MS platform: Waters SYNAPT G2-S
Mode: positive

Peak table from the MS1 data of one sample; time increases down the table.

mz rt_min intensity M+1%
778.643 11.41 1.9e2 -
182.079 11.42 4.8e2 -
253.116 11.42 4.5e2 -
639.294 11.42 3.6e2 -
277.126 11.42 3.1e2 -
620.284 11.42 2.9e2 -
408.175 11.42 2.6e2 -
516.532 11.42 2.4e2 -
381.141 11.42 2.4e2 -
122.080 11.42 2.3e2 -
402.091 11.44 4.3e2 -
622.300 11.44 3.9e2 -
317.079 11.44 3.7e2 -
209.151 11.44 3.6e2 -
171.147 11.44 3.3e2 -
312.151 11.44 2.3e2 -
457.155 11.44 2.0e2 -
552.257 11.46 5.5e2 -
386.145 11.46 4.6e2 -
259.113 11.46 3.8e2 -
302.100 11.46 3.3e2 -
137.064 11.46 3.0e2 -
289.068 11.46 2.4e2 -
506.271 11.46 2.3e2 -
242.100 11.46 2.2e2 -
112.049 11.47 5.1e2 -
348.320 11.47 3.3e2 -
212.088 11.47 3.3e2 -
459.192 11.47 2.9e2 -
127.072 11.47 2.9e2 -
799.237 11.47 2.9e2 -
337.138 11.47 2.6e2 -
641.211 11.47 2.1e2 -
530.522 11.47 2.0e2 -
310.128 11.49 4.9e2 -
258.277 11.49 4.1e2 -
794.364 11.49 3.7e2 -
343.291 11.49 2.8e2 -
450.230 11.49 2.6e2 -
210.112 11.49 2.5e2 -
